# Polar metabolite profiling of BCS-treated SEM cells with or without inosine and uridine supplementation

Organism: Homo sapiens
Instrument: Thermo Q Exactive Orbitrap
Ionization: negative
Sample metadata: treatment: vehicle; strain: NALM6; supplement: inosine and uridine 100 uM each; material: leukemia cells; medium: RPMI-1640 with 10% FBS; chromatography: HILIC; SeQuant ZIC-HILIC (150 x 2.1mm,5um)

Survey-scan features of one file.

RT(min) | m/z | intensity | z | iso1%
15.04 | 197.978 | 5.4e4 | - | -
15.04 | 159.067 | 2.9e4 | - | -
15.06 | 822.931 | 2.7e5 | 1 | 34
15.06 | 102.742 | 8.4e4 | - | -
15.06 | 737.154 | 3.9e4 | - | -
15.06 | 319.969 | 3.6e4 | - | -
15.06 | 808.935 | 3.3e4 | - | -
15.06 | 211.967 | 3.2e4 | - | -
15.06 | 225.004 | 3.1e4 | - | -
15.06 | 142.052 | 3.1e4 | - | -
15.08 | 167.977 | 2.2e5 | 1 | 19
15.08 | 510.886 | 1.3e5 | 1 | 28
15.08 | 410.736 | 8.1e4 | - | -
15.08 | 292.982 | 6.2e4 | - | -
15.08 | 454.923 | 4.9e4 | - | -
15.08 | 355.042 | 4.5e4 | - | -
15.08 | 169.989 | 3.8e4 | - | -
15.08 | 407.902 | 3.7e4 | - | -
15.08 | 134.917 | 2.9e4 | - | -
15.08 | 199.955 | 2.7e4 | - | -
15.08 | 336.328 | 2.5e4 | - | -
15.10 | 806.936 | 1.4e5 | - | -
15.10 | 110.992 | 1.1e5 | - | -
15.10 | 411.187 | 8.5e4 | - | -
15.10 | 410.743 | 6.0e4 | - | -
15.10 | 164.985 | 3.9e4 | - | -
15.10 | 136.864 | 3.6e4 | - | -
15.10 | 282.994 | 3.1e4 | - | -
15.10 | 216.052 | 2.9e4 | - | -
15.12 | 174.938 | 4.0e4 | - | -
15.12 | 411.174 | 3.9e4 | - | -
15.12 | 123.058 | 3.4e4 | - | -
15.12 | 511.030 | 3.4e4 | - | -
15.12 | 723.138 | 3.2e4 | - | -
15.12 | 127.053 | 2.9e4 | - | -
15.12 | 388.952 | 2.9e4 | - | -
15.12 | 530.909 | 2.9e4 | - | -
15.12 | 185.970 | 2.7e4 | - | -
15.13 | 432.942 | 1.5e5 | - | -
15.13 | 126.987 | 4.5e4 | - | -
15.13 | 533.059 | 4.1e4 | - | -
15.13 | 363.996 | 3.4e4 | - | -
15.13 | 111.030 | 3.2e4 | - | -
15.15 | 426.955 | 3.1e5 | - | -
15.15 | 228.999 | 1.9e5 | - | -
15.15 | 488.937 | 5.6e4 | - | -
15.15 | 324.976 | 3.7e4 | - | -
15.15 | 168.083 | 3.6e4 | - | -
15.15 | 134.975 | 2.9e4 | - | -
15.15 | 333.019 | 2.9e4 | - | -
15.17 | 236.912 | 5.6e4 | - | -
15.17 | 153.994 | 4.8e4 | - | -
15.17 | 243.179 | 3.3e4 | - | -
15.17 | 366.987 | 3.0e4 | - | -
15.19 | 258.921 | 1.9e5 | - | -
15.19 | 807.939 | 5.7e4 | - | -
15.19 | 337.898 | 3.1e4 | - | -
15.19 | 171.001 | 2.5e4 | - | -
15.19 | 165.032 | 2.5e4 | - | -
15.21 | 96.960 | 6.6e5 | - | -
15.21 | 368.966 | 8.8e4 | - | -
15.21 | 183.972 | 4.6e4 | - | -
15.21 | 215.014 | 3.3e4 | - | -
15.21 | 118.024 | 3.0e4 | - | -
15.21 | 335.902 | 2.8e4 | - | -
15.21 | 191.016 | 2.5e4 | - | -
15.23 | 90.028 | 2.9e4 | - | -
15.25 | 354.879 | 3.2e4 | - | -
15.25 | 100.004 | 2.8e4 | - | -
15.25 | 151.041 | 2.5e4 | - | -
15.27 | 268.046 | 7.0e4 | - | -
15.27 | 297.883 | 4.1e4 | - | -
15.27 | 78.959 | 3.7e4 | - | -
15.27 | 235.171 | 3.2e4 | - | -
15.27 | 275.041 | 2.7e4 | - | -
15.29 | 199.955 | 3.4e4 | - | -
15.31 | 365.994 | 1.2e5 | - | -
15.31 | 336.898 | 9.0e4 | - | -
15.31 | 280.903 | 5.0e4 | - | -
15.33 | 335.008 | 3.5e5 | 1 | 18
15.33 | 278.999 | 6.3e4 | - | -
15.33 | 333.010 | 5.4e4 | - | -
15.33 | 317.015 | 3.7e4 | - | -
15.33 | 155.011 | 3.2e4 | - | -
15.33 | 136.941 | 3.0e4 | - | -
15.33 | 200.010 | 2.6e4 | - | -
15.33 | 231.992 | 2.5e4 | - | -
15.35 | 271.987 | 3.0e5 | 1 | 11
15.35 | 225.005 | 3.0e4 | - | -
15.35 | 193.025 | 2.8e4 | - | -
15.37 | 185.119 | 3.2e4 | - | -
15.37 | 185.010 | 3.2e4 | - | -
15.37 | 362.036 | 2.6e4 | - | -
15.37 | 102.020 | 2.5e4 | - | -
15.39 | 141.003 | 1.9e5 | - | -
15.42 | 389.047 | 4.6e4 | - | -
15.42 | 111.029 | 2.9e4 | - | -
15.42 | 196.904 | 2.8e4 | - | -
15.42 | 83.025 | 2.8e4 | - | -
15.44 | 112.990 | 2.0e5 | - | -
